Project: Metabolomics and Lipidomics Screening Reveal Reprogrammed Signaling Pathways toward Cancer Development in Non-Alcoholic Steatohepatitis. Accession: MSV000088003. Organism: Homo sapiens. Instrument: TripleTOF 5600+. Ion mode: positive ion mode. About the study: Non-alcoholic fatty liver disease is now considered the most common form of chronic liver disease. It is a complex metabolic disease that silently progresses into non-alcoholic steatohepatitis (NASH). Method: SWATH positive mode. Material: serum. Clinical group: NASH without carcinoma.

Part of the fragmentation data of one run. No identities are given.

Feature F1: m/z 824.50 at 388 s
822.914:356
821.383:359
819.377:296
816.877:237
815.400:236
812.854:236
811.204:236
808.764:353
808.402:235
808.254:235
807.376:326
805.416:680
805.087:385
804.753:474
804.404:999
800.907:469
565.048:295
509.065:280
282.009:384
281.011:858
265.035:442
243.055:456

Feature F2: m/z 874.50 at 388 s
871.417:449
869.430:447
868.433:335
868.376:338
867.432:477
867.039:335
865.926:447
865.389:870
864.826:335
864.110:421
863.394:503
860.565:337
859.078:667
858.731:390
858.433:863
856.891:557
853.417:666
853.073:895
851.765:999
851.071:499
808.346:431
281.010:689

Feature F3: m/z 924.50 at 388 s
922.193:252
921.987:315
918.800:440
918.449:565
916.387:754
915.789:755
915.440:818
914.792:284
912.970:473
912.059:568
909.125:312
908.964:437
907.422:660
906.713:374
906.313:561
903.212:498
902.440:311
901.384:438
876.383:307
283.006:263
281.008:999
265.037:289

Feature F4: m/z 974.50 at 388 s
972.761:304
972.481:425
972.170:919
971.828:543
971.501:579
971.443:237
971.156:785
971.000:304
970.806:272
970.495:237
970.122:424
969.007:459
968.018:337
965.138:289
958.488:456
958.158:999
957.815:440
957.481:793
954.001:335
951.462:319
951.019:420
281.006:422

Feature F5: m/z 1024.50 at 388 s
1022.988:496
1022.576:468
1022.446:558
1021.823:558
1020.866:433
1020.550:433
1019.184:495
1017.515:714
1015.938:622
1014.858:556
1013.803:775
1013.517:835
1012.814:617
1012.481:468
1011.973:528
1011.836:497
1010.438:431
1004.513:738
1001.427:649
1001.163:772
1000.908:552
281.012:999

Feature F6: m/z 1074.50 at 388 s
1072.161:200
1072.018:466
1069.860:199
1068.025:602
1063.886:265
1061.465:331
1060.563:265
1059.814:200
1058.042:532
1057.552:999
1057.041:264
1056.721:400
1056.561:364
1055.749:264
1054.419:264
1052.908:397
1052.494:330
1041.062:262
1037.893:262
1036.801:262
281.010:378
243.054:382

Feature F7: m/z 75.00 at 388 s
70.064:48
69.043:137
65.040:62
63.995:23
62.021:23
61.035:68
60.081:41
60.052:150
59.049:999
58.064:48
58.033:37
56.050:44
53.002:108

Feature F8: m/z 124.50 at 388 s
122.096:83
121.031:249
120.078:116
119.077:79
118.087:999
118.067:460
117.059:256
115.054:118
109.010:105
103.055:127
93.060:184
91.056:295
81.039:77
77.040:155
73.064:124
72.083:111
70.065:93
65.038:263
59.073:325
59.051:213
58.066:745
56.053:86

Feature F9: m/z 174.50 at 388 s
170.061:154
162.113:80
159.095:76
157.090:59
149.024:74
147.063:84
146.060:879
145.085:77
144.080:326
143.072:508
142.065:220
135.043:55
132.080:75
130.067:75
120.081:76
119.068:114
118.065:999
117.058:221
116.055:173
115.054:398
91.053:177
84.081:60

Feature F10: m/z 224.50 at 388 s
207.115:64
205.098:109
189.076:254
188.072:710
170.061:150
160.084:60
159.093:209
147.063:203
146.061:999
145.085:59
144.082:397
143.074:298
142.066:153
132.082:267
130.065:169
120.081:81
119.069:112
118.066:770
117.059:192
116.057:69
115.054:234
91.055:92

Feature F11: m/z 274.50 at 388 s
265.038:56
262.151:23
261.143:161
258.112:118
244.120:48
239.152:27
221.021:32
205.090:69
201.052:24
198.116:36
191.176:26
161.098:25
150.028:132
149.025:999
132.102:76
130.052:23
125.000:40
121.029:48
104.108:73
86.098:57
84.044:54
57.070:24

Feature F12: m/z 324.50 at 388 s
321.121:188
316.208:233
305.061:290
304.174:244
302.105:272
301.146:730
281.014:353
267.047:342
265.033:999
263.144:253
249.066:939
215.034:332
207.112:300
197.930:444
188.070:241
174.995:254
157.067:218
152.068:205
151.080:323
149.022:214
130.077:240
111.115:240

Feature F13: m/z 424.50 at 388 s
419.151:79
414.204:67
413.165:107
407.179:61
385.153:87
296.102:85
295.105:129
281.011:223
265.036:162
249.062:116
243.054:86
227.080:535
221.083:143
207.035:154
206.101:140
205.098:969
203.062:60
189.074:147
188.072:999
147.066:71
146.060:229
144.084:65

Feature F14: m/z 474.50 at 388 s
459.181:249
447.121:509
446.118:408
445.121:999
443.134:173
429.092:775
370.126:217
369.124:449
343.014:191
342.022:346
341.021:921
325.985:174
295.107:295
282.052:197
281.054:277
281.014:363
265.039:543
249.062:771
225.042:165
221.081:486
207.034:322
147.063:398

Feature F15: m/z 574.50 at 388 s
569.222:256
568.779:321
565.020:353
561.733:254
561.258:318
560.281:254
553.211:252
553.157:252
552.296:318
552.224:504
474.856:234
371.138:413
359.032:356
296.070:277
282.014:633
281.008:999
267.038:352
265.035:969
249.063:256
221.089:280
188.073:259
147.079:361

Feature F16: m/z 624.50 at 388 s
615.170:135
614.188:117
613.181:322
612.182:416
611.179:566
610.179:999
607.291:116
577.116:119
400.992:76
358.064:143
357.072:251
356.073:246
355.071:687
295.106:65
283.020:60
281.048:115
281.009:191
267.001:62
265.035:266
249.065:52
221.084:173
147.063:57

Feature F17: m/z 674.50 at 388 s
670.327:206
669.987:249
669.665:412
669.362:165
667.008:187
660.847:205
656.259:309
625.007:199
491.099:176
475.121:262
431.084:232
429.088:999
356.064:181
355.070:257
343.012:267
341.017:519
283.011:269
281.010:807
265.038:862
249.065:266
221.080:321
147.065:175

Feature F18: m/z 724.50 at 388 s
720.026:213
719.711:265
719.374:885
719.038:840
718.712:999
718.377:243
718.191:121
717.379:479
709.813:120
705.703:252
705.371:444
705.034:453
283.004:108
281.013:331
265.036:173

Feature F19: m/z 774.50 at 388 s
771.323:248
770.919:220
770.411:319
769.634:220
769.390:999
764.374:234
762.058:276
761.419:593
760.221:538
759.380:413
759.242:358
759.029:330
758.225:592
758.018:261
757.712:219
756.688:273
753.032:315
752.370:368
751.341:477
281.010:697
265.040:227
243.055:280

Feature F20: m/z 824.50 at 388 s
821.363:200
819.808:320
819.389:302
819.284:302
814.352:301
813.272:199
812.721:241
812.421:500
811.912:199
805.767:198
805.409:338
805.089:457
804.733:319
804.400:999
802.397:317
800.870:277
791.400:297
355.074:211
282.007:224
281.008:721
265.034:528
243.053:340

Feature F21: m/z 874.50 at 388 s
871.436:245
869.136:243
866.875:283
866.399:404
863.396:305
862.977:244
862.368:282
860.894:507
860.348:322
859.407:362
858.731:282
858.416:807
858.002:281
857.241:322
855.076:304
852.085:321
851.401:383
851.082:242
733.152:260
281.012:999
265.040:676
243.056:260

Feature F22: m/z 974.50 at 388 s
972.490:475
971.832:799
971.507:798
971.157:749
970.795:271
969.275:303
968.491:371
967.421:337
967.005:255
965.423:237
965.168:270
963.682:403
961.975:302
959.959:302
958.796:303
958.481:742
958.146:559
957.826:999
957.478:642
953.413:268
951.470:285
281.008:575

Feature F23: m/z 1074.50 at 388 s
1072.369:417
1070.073:378
1069.827:333
1069.559:333
1069.037:999
1068.525:499
1066.947:333
1065.776:332
1065.457:499
1063.423:332
1061.010:501
1059.505:331
1059.055:331
1058.853:580
1057.032:416
1056.009:375
1054.938:661
1052.284:496
1017.237:650
976.155:318
281.010:859
265.036:437

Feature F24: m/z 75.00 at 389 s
72.085:28
72.048:24
70.068:34
69.046:75
65.038:40
61.039:194
60.081:25
60.045:44
59.051:999
57.060:23
56.051:46
55.054:24
53.039:27
53.002:81
51.025:26

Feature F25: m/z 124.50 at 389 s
122.098:66
121.028:133
120.085:59
118.087:999
117.064:151
115.051:77
114.091:49
109.077:67
104.109:45
91.056:115
90.052:103
81.069:50
79.054:95
77.039:93
73.065:127
72.081:61
70.066:111
65.039:143
59.073:165
59.050:327
58.066:505
55.054:62

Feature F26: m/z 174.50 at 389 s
170.059:175
162.112:111
159.095:88
149.024:122
147.063:84
146.059:938
145.082:68
144.080:404
143.073:546
142.065:170
135.044:75
133.063:63
130.073:120
120.079:100
119.071:128
118.065:999
117.058:275
116.059:163
115.054:462
91.054:225
84.080:90
70.065:78

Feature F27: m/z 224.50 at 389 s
208.115:66
207.113:237
205.097:109
189.073:269
188.069:781
170.059:135
160.075:76
159.090:209
149.022:64
147.062:179
146.059:999
144.080:363
143.072:253
142.065:110
132.081:246
130.065:128
120.080:256
119.067:97
118.064:688
117.059:153
115.054:187
91.055:67

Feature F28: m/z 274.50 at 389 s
270.280:29
265.035:62
261.141:185
259.117:28
258.111:127
244.121:32
221.020:28
207.112:42
205.087:90
198.111:41
161.098:35
150.026:128
149.024:999
133.094:39
132.101:121
130.048:28
125.001:37
121.029:35
104.108:67
86.097:77
84.046:57
57.071:31

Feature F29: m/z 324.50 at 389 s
321.899:230
319.123:287
317.119:373
315.129:329
307.119:225
306.104:227
305.223:224
305.095:492
303.138:463
301.145:321
281.010:378
267.035:395
265.037:999
250.067:254
249.062:714
227.079:328
197.930:420
188.074:365
175.097:395
145.088:231
98.984:225
87.044:301

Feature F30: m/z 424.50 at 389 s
418.169:54
413.153:77
399.360:82
385.158:81
295.092:55
283.019:59
281.010:160
265.035:208
249.066:132
243.051:133
228.081:69
227.079:387
221.079:113
207.033:112
206.101:175
205.096:933
189.072:164
188.071:999
185.120:127
149.022:70
146.060:135
144.081:56

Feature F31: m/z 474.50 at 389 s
462.154:240
460.170:115
447.121:305
446.116:265
445.119:666
431.083:175
430.089:277
429.086:578
369.121:388
343.018:244
342.017:491
341.016:999
296.104:96
295.098:204
281.050:199
281.008:235
265.032:418
249.062:390
223.070:109
221.087:395
207.031:211
147.065:214

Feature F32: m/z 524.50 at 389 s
521.136:203
520.142:183
519.146:203
510.748:80
507.108:167
505.115:100
504.106:160
503.103:194
415.035:242
341.015:275
327.974:80
326.967:129
305.106:83
299.059:103
283.048:130
282.050:353
281.054:999
281.015:341
265.038:344
249.060:174
221.085:150
147.067:224

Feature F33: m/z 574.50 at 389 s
565.046:201
563.086:114
444.152:102
438.907:151
398.931:96
396.931:192
369.131:185
301.143:167
296.114:124
295.106:207
283.026:203
281.011:999
265.039:753
249.065:269
221.083:197
209.029:105
207.047:243
205.105:104
188.073:132
159.090:184
126.101:108
114.896:104

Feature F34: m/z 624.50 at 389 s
622.980:56
621.238:56
617.015:56
614.180:137
613.180:183
612.182:281
611.186:478
610.179:999
491.107:63
415.038:75
406.961:89
400.982:62
358.060:62
357.069:210
356.073:251
355.069:494
281.051:98
281.010:271
267.002:98
265.036:154
249.065:70
221.084:135

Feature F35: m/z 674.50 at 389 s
666.282:186
662.678:351
588.287:662
491.109:243
475.176:298
470.861:235
431.087:491
430.088:487
429.095:999
369.116:191
355.067:274
343.012:604
342.019:200
341.156:233
341.017:908
295.102:188
283.003:260
281.012:717
266.034:296
265.034:578
249.057:273
221.084:271

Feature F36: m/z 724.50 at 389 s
720.056:199
719.718:265
719.382:837
719.044:893
718.709:999
718.375:419
717.388:582
714.928:187
712.837:261
712.377:263
706.056:238
705.706:393
705.369:611
705.033:271
703.206:229
438.243:214
281.010:386
265.038:194
243.061:225

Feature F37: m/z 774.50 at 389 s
770.411:263
769.392:649
763.218:237
762.430:447
762.051:302
761.440:592
761.227:250
760.218:659
759.704:223
759.230:618
758.376:209
758.231:999
757.366:444
755.320:222
753.364:327
753.033:301
752.702:288
752.374:222
751.422:416
750.381:207
742.908:206
281.008:433

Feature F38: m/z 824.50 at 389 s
822.851:170
821.946:170
819.739:254
819.308:212
817.057:465
813.792:253
813.361:319
811.383:379
809.891:253
809.376:191
807.361:275
805.064:379
804.742:741
804.414:402
804.074:336
754.039:366
713.090:316
355.059:322
281.013:999
265.036:425

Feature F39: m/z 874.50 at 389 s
872.321:432
871.447:432
870.405:719
868.410:432
866.786:646
866.339:646
864.411:575
862.923:501
862.383:433
860.080:500
858.763:787
858.438:643
857.053:999
856.869:642
853.398:464
852.744:569
850.869:569
769.395:473
756.662:939
747.418:666
281.012:989
265.037:580

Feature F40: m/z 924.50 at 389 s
922.420:357
922.116:385
921.993:999
920.366:458
920.170:255
917.418:308
915.112:331
914.810:305
913.004:254
909.049:253
908.785:253
908.465:331
908.231:253
906.360:253
906.257:406
903.145:687
902.631:353
901.117:353
894.828:402
281.007:753
265.036:482
243.051:396

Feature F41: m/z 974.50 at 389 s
972.497:409
972.164:479
971.823:816
971.495:844
971.167:506
970.644:527
970.463:505
968.829:381
967.463:549
966.722:381
965.498:360
964.846:380
962.670:380
959.994:427
958.827:999
958.493:475
958.139:573
957.809:908
957.490:693
956.755:379
951.490:714
281.010:714

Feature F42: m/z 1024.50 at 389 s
1022.983:480
1018.742:598
1017.437:418
1015.909:538
1014.625:361
1013.578:537
1012.428:417
1012.167:417
1011.818:599
1011.273:596
1009.500:536
1008.639:595
1007.786:416
1007.486:416
1006.787:628
1006.505:450
1003.988:717
1003.836:449
1000.968:657
870.823:498
283.009:412
281.011:999

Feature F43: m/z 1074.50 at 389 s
1072.966:458
1072.573:114
1069.107:114
1068.525:400
1068.073:285
1067.786:228
1064.941:171
1064.402:684
1063.937:171
1062.394:228
1061.897:228
1061.511:228
1061.106:999
1059.382:172
1058.729:172
1058.173:114
1058.099:114
1057.521:114
1054.098:227
1053.491:397
1051.490:170
281.009:191

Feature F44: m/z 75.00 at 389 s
70.065:55
69.066:28
69.044:94
67.052:22
65.038:33
61.034:89
60.079:21
60.045:73
59.049:999
53.037:38
53.002:83

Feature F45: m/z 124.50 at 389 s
121.029:90
119.089:106
118.088:999
117.057:48
115.056:74
114.094:45
93.068:47
91.056:115
86.097:46
79.055:46
77.040:65
73.066:112
72.084:48
70.065:66
69.070:41
67.054:52
65.039:161
60.045:61
59.073:109
59.050:312
58.066:619
56.053:51

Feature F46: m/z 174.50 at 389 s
170.059:249
163.039:94
157.080:114
149.023:177
147.063:190
146.060:999
144.080:443
143.074:468
142.067:200
135.099:77
132.084:91
130.066:174
120.081:129
119.069:92
118.066:869
117.059:228
116.063:111
115.054:354
103.050:82
91.052:132
84.080:74
70.064:80

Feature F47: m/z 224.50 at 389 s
207.112:442
189.074:222
188.070:776
170.059:165
161.106:137
159.090:215
147.062:189
146.060:999
144.080:356
143.073:250
142.065:152
132.081:240
131.048:109
130.065:154
121.083:92
120.081:628
119.068:94
118.065:699
117.059:175
115.054:163
103.055:123
91.054:97

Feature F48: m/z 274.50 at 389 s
270.280:25
265.034:81
262.140:31
261.144:166
258.108:147
253.131:25
245.122:30
244.116:44
239.151:36
221.014:24
207.111:59
205.086:108
198.113:57
150.026:110
149.023:999
132.102:100
125.001:77
121.029:34
104.108:78
86.096:90
84.046:59
57.070:28

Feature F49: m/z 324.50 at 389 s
321.154:194
321.089:256
319.127:193
317.119:194
316.165:192
310.180:214
305.079:428
304.164:248
301.144:545
281.007:343
275.135:202
269.149:234
266.043:244
265.036:999
249.064:646
247.068:276
199.173:260
197.929:384
175.095:243
132.080:218
112.895:290
111.118:194

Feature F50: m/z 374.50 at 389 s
372.239:804
371.299:423
371.102:365
356.068:329
355.069:999
323.895:368
281.005:368
267.005:397
265.032:641
251.064:309
249.066:395
205.095:304
199.925:332
195.064:403
194.993:529
188.069:540
185.094:298
179.068:415
177.055:443
149.023:994
146.060:366
96.950:320

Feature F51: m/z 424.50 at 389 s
419.172:75
410.281:74
403.137:97
402.173:73
401.103:115
341.020:123
295.102:170
281.055:154
281.010:231
265.036:337
249.061:196
229.091:105
227.079:529
222.081:89
221.086:137
207.113:133
207.033:139
205.097:999
189.073:208
188.069:970
149.024:90
146.057:161

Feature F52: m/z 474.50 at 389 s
462.145:183
459.166:261
447.120:416
446.125:366
445.115:999
432.096:143
431.087:352
430.089:205
429.093:689
370.121:154
369.121:317
343.014:217
342.017:290
341.018:843
295.101:224
281.013:218
265.035:444
249.059:294
223.078:147
221.082:378
207.032:241
147.064:328

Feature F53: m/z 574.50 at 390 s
570.193:268
569.258:328
565.206:343
564.649:190
563.193:457
562.282:190
561.258:190
559.032:287
554.221:474
551.296:226
551.203:226
483.238:282
374.980:248
371.111:295
370.125:216
356.079:242
355.070:275
282.018:204
281.010:720
265.035:999
212.842:188
207.038:384

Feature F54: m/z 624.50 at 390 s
616.216:70
614.174:64
613.180:198
612.173:344
611.185:505
610.183:999
605.248:69
603.176:46
592.632:46
542.258:44
400.980:75
359.075:44
357.066:98
356.069:165
355.071:527
295.098:57
283.009:48
281.050:143
281.008:119
266.997:119
265.032:112
221.081:134

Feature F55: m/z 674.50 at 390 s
671.029:289
670.355:407
664.981:349
662.322:573
661.087:401
660.226:458
659.338:515
431.078:603
430.104:280
429.085:838
356.072:380
355.067:676
342.016:580
341.020:663
283.009:263
282.023:262
281.008:999
265.035:622
249.058:354
243.051:297
221.081:366
207.029:306

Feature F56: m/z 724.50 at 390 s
721.353:244
720.366:443
719.697:384
719.379:861
719.045:999
718.853:261
718.716:937
718.396:244
718.329:260
717.865:243
717.375:459
715.315:276
708.942:272
705.361:333
705.146:332
705.039:334
704.387:301
703.353:301
565.042:300
310.176:240
281.014:481
265.040:280

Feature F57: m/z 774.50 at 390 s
771.284:332
770.393:780
769.416:651
765.355:354
763.898:331
762.440:796
761.440:999
761.216:368
760.687:462
760.377:407
760.229:370
759.722:424
759.223:590
758.225:720
757.731:476
754.722:365
754.349:385
752.366:403
751.373:330
750.403:441
549.084:377
281.011:574

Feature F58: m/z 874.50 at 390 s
872.391:887
870.605:469
868.754:999
867.406:572
865.424:364
865.336:312
864.352:392
860.871:311
858.884:414
857.390:782
856.857:413
855.396:465
853.887:516
852.435:258
851.759:412
851.661:464
851.093:360
850.734:440
675.172:278
283.005:299
281.005:834
265.035:420

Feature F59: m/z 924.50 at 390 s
922.978:595
921.993:344
921.375:376
920.753:621
919.440:374
916.348:999
915.098:684
914.781:528
908.259:620
907.011:431
906.807:493
906.253:341
906.143:373
901.822:369
901.458:432
901.117:403
900.833:430
900.706:614
700.681:379
549.043:384
281.008:692
243.054:354

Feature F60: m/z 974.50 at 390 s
972.163:360
971.832:601
971.496:999
971.158:459
970.098:317
968.453:277
965.823:435
965.497:238
958.854:278
958.490:518
958.174:496
957.831:594
957.487:475
957.140:276
956.447:551
955.507:298
955.073:238
953.225:275
792.915:287
565.043:242
281.015:570
243.066:290
